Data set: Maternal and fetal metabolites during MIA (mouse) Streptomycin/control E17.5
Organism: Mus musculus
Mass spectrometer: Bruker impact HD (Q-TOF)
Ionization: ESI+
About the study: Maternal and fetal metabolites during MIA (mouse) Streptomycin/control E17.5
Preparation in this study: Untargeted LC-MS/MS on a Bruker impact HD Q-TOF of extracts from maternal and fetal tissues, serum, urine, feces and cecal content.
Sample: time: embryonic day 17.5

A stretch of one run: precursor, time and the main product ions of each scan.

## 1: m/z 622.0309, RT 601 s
[140.062 / 9 | 190.905 / 8 | 254.931 / 9 | 289.968 / 8 | 351.978 / 10 | 540.013 / 11 | 540.977 / 8 | 589.596 / 9 | 619.366 / 39 | 622.029 / 100]

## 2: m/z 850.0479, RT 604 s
[339.939 / 13 | 464.767 / 8 | 473.983 / 7 | 508.254 / 8 | 543.959 / 7 | 583.964 / 8 | 675.975 / 8 | 808.005 / 100 | 809.000 / 15 | 850.050 / 35]

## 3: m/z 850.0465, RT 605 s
[243.936 / 15 | 434.401 / 15 | 451.960 / 19 | 482.752 / 15 | 523.950 / 16 | 675.986 / 60 | 805.542 / 15 | 807.997 / 100 | 808.996 / 34 | 850.051 / 87]

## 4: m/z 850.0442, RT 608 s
[87.044 / 17 | 154.997 / 16 | 305.156 / 12 | 441.294 / 15 | 563.959 / 15 | 694.503 / 14 | 808.004 / 100 | 809.005 / 37 | 810.036 / 13 | 850.052 / 64]

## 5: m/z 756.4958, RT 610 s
[184.070 / 30 | 184.892 / 5 | 203.131 / 6 | 258.159 / 6 | 284.811 / 6 | 337.108 / 9 | 610.485 / 7 | 754.016 / 26 | 754.518 / 34 | 756.495 / 100]

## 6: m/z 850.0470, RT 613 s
[87.042 / 9 | 115.966 / 15 | 289.023 / 10 | 359.944 / 18 | 563.962 / 14 | 807.996 / 100 | 809.020 / 10 | 846.097 / 15 | 847.091 / 14 | 850.040 / 61]

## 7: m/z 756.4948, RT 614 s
[87.043 / 16 | 184.076 / 8 | 200.118 / 3 | 423.259 / 3 | 470.279 / 3 | 734.483 / 5 | 753.555 / 3 | 754.013 / 11 | 754.510 / 13 | 756.497 / 100]

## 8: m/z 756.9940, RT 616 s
[87.043 / 15 | 184.076 / 7 | 378.815 / 3 | 733.497 / 8 | 734.000 / 8 | 734.493 / 6 | 754.019 / 8 | 754.512 / 22 | 755.022 / 17 | 756.997 / 100]

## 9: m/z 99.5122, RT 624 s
[74.933 / 10 | 88.003 / 21 | 92.945 / 11 | 97.010 / 100]

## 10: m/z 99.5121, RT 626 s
[88.993 / 18 | 97.011 / 100 | 97.048 / 9 | 98.009 / 20]

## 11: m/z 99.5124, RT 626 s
[97.010 / 100 | 97.511 / 10 | 98.009 / 9 | 99.513 / 48]

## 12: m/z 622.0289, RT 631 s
[190.898 / 8 | 232.999 / 9 | 268.922 / 7 | 284.814 / 8 | 289.946 / 7 | 440.972 / 7 | 540.002 / 10 | 619.372 / 24 | 620.372 / 13 | 622.029 / 100]

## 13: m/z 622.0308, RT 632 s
[117.961 / 7 | 204.160 / 7 | 228.916 / 7 | 245.944 / 7 | 273.079 / 7 | 540.006 / 8 | 618.402 / 9 | 619.366 / 34 | 620.378 / 14 | 622.027 / 100]

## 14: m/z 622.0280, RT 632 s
[175.138 / 11 | 190.899 / 8 | 215.911 / 7 | 351.954 / 7 | 413.982 / 8 | 573.360 / 16 | 618.956 / 10 | 619.370 / 30 | 620.366 / 17 | 622.029 / 100]

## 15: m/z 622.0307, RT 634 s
[82.942 / 13 | 99.083 / 13 | 245.940 / 10 | 269.933 / 12 | 284.814 / 17 | 573.359 / 11 | 619.365 / 58 | 620.194 / 11 | 620.372 / 25 | 622.025 / 100]

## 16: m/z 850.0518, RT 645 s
[115.073 / 9 | 117.090 / 9 | 175.134 / 9 | 203.139 / 8 | 233.179 / 12 | 640.466 / 9 | 675.995 / 9 | 808.003 / 100 | 809.005 / 29 | 850.052 / 44]

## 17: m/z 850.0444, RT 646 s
[101.098 / 10 | 159.136 / 10 | 195.802 / 9 | 233.183 / 10 | 358.273 / 10 | 675.983 / 13 | 808.006 / 100 | 809.003 / 9 | 814.531 / 10 | 850.043 / 42]

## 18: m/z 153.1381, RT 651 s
[110.918 / 8 | 111.052 / 9 | 133.933 / 8 | 153.140 / 100]

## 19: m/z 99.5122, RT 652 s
[88.002 / 55 | 89.002 / 18 | 97.008 / 100 | 98.007 / 26]

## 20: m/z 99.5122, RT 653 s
[83.996 / 14 | 88.007 / 38 | 91.012 / 14 | 96.929 / 14 | 97.010 / 100]

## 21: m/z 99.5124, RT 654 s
[88.005 / 15 | 97.009 / 100]

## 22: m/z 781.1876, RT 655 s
[184.071 / 11 | 299.072 / 10 | 301.063 / 8 | 357.072 / 8 | 371.097 / 8 | 373.099 / 9 | 446.117 / 9 | 694.008 / 12 | 777.570 / 10 | 781.191 / 100]

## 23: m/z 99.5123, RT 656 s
[88.003 / 21 | 97.011 / 100 | 98.009 / 42]

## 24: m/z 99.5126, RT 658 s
[83.996 / 23 | 88.002 / 66 | 97.009 / 100 | 98.007 / 20]

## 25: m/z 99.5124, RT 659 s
[97.009 / 100 | 97.510 / 29 | 98.008 / 28 | 99.512 / 75]

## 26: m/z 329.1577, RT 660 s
[162.907 / 11 | 245.879 / 11 | 262.891 / 10 | 263.890 / 44 | 264.890 / 11 | 265.890 / 11 | 280.910 / 8 | 281.904 / 22 | 284.815 / 14 | 329.158 / 100]

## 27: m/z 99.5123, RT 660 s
[88.005 / 24 | 92.948 / 36 | 97.009 / 100]

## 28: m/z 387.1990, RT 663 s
[80.946 / 9 | 157.011 / 9 | 163.972 / 11 | 188.903 / 9 | 257.892 / 9 | 323.109 / 11 | 371.236 / 9 | 385.209 / 16 | 385.254 / 53 | 387.198 / 100]

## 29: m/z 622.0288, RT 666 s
[200.118 / 11 | 284.804 / 11 | 337.176 / 15 | 394.190 / 11 | 446.736 / 10 | 496.451 / 10 | 539.996 / 17 | 619.364 / 86 | 620.372 / 26 | 622.029 / 100]

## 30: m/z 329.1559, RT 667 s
[158.970 / 13 | 162.909 / 31 | 172.075 / 12 | 230.890 / 21 | 235.897 / 19 | 263.888 / 14 | 281.897 / 32 | 283.238 / 12 | 327.386 / 17 | 329.157 / 100]
